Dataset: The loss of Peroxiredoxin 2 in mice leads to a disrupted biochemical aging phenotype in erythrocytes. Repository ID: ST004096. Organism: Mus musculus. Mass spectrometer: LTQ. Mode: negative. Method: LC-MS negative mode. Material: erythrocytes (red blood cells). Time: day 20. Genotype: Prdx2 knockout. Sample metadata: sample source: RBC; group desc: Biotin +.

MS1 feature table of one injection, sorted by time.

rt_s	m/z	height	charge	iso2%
402	212.2	4.0e3	-	-
402	258.3	1.7e3	-	-
402	327.3	1.3e3	-	-
403	302.2	1.8e3	-	-
403	307.1	9.5e2	-	-
404	244.9	3.3e3	-	-
404	274.6	2.4e3	1	-
404	303.4	1.0e3	-	-
404	379.9	1.2e3	-	-
404	326.9	1.1e3	-	-
405	380.9	1.0e3	1	-
406	330.3	1.7e3	-	-
406	263.1	1.4e3	-	-
406	400.9	1.3e3	-	-
406	260.0	1.6e3	-	-
407	363.3	1.5e3	-	-
407	313.2	1.2e3	-	-
407	262.2	1.0e3	-	-
407	272.3	9.3e2	-	-
407	351.2	3.2e3	-	-
407	245.4	2.1e3	-	-
407	264.4	1.4e3	-	-
407	311.5	1.1e3	-	-
408	258.3	1.4e3	-	-
408	312.3	1.1e3	-	-
408	343.2	1.0e3	-	-
408	348.9	9.8e2	-	-
409	344.8	9.4e2	-	-
409	222.2	1.6e3	-	-
409	313.0	1.6e3	-	-
410	302.6	1.0e3	-	-
411	352.1	1.1e3	-	-
413	251.0	1.6e3	-	-
414	311.2	1.3e3	-	-
414	100.3	1.2e4	-	-
414	147.1	1.0e4	-	-
414	118.2	8.8e3	-	-
414	128.2	4.5e3	-	-
414	192.1	2.8e3	-	-
414	188.2	2.1e3	-	-
414	206.2	2.0e3	-	-
414	315.1	1.9e3	-	-
414	274.9	1.7e3	-	-
414	244.4	1.6e3	-	-
414	249.2	1.4e3	-	-
414	378.2	1.3e3	-	-
414	288.9	1.1e3	-	-
415	302.1	9.7e2	-	-
416	363.3	1.5e3	-	-
416	263.1	1.3e3	-	-
416	328.9	1.8e3	-	-
416	236.2	1.1e3	-	-
416	268.3	1.2e3	-	-
417	261.1	2.3e3	-	-
417	282.6	2.4e3	-	-
417	378.8	1.5e3	-	-
417	331.1	1.1e3	-	-
417	315.4	1.0e3	-	-
418	251.3	1.8e3	-	-
419	331.5	1.4e3	-	-
419	339.0	1.2e3	-	-
419	238.1	1.1e3	-	-
419	379.4	1.1e3	-	-
419	264.2	1.0e3	-	-
419	379.8	9.8e2	-	-
420	258.3	1.0e3	-	-
420	351.2	3.1e3	-	-
421	391.7	1.3e3	-	-
421	240.2	1.1e3	-	-
421	287.4	1.8e3	-	-
421	365.2	1.3e3	-	-
423	250.6	1.7e3	-	-
423	350.4	1.4e3	-	-
423	379.1	1.1e3	-	-
423	328.3	9.3e2	-	-
424	111.4	3.8e3	-	-
424	274.4	1.6e3	-	-
424	266.4	1.1e3	-	-
424	377.9	1.1e3	-	-
424	329.7	1.0e3	-	-
424	251.1	1.6e3	-	-
424	268.3	9.9e2	-	-
425	258.9	2.2e3	-	-
425	315.9	1.4e3	-	-
426	363.5	2.3e3	-	-
427	332.7	1.1e3	-	-
427	251.5	1.1e3	-	-
428	222.4	2.4e3	-	-
428	251.2	1.4e3	-	-
428	274.6	1.3e3	-	-
428	327.1	1.1e3	-	-
429	302.5	1.3e3	-	-
431	223.0	3.0e3	-	-
432	299.3	1.2e3	-	-
432	313.2	1.0e3	-	-
432	111.2	2.2e3	-	-
432	315.7	1.4e3	-	-
432	329.5	1.0e3	-	-
433	373.0	1.2e3	-	-
433	363.1	1.2e3	-	-
433	236.5	1.0e3	-	-
433	352.2	9.3e2	-	-
434	298.6	9.5e2	-	-
434	222.4	2.8e3	-	-
434	302.3	1.2e3	-	-
434	338.4	9.6e2	-	-
435	380.0	1.1e3	-	-
435	226.3	1.6e3	-	-
436	294.7	1.1e3	-	-
437	239.0	1.7e3	-	-
437	315.3	1.1e3	-	-
437	234.2	1.0e3	-	-
438	348.5	9.8e2	-	-
438	272.4	1.0e3	-	-
439	263.0	1.1e3	-	-
441	350.5	1.1e3	-	-
443	329.0	1.6e3	-	-
443	268.6	1.4e3	-	-
444	339.0	1.0e3	-	-
447	302.5	1.0e3	-	-
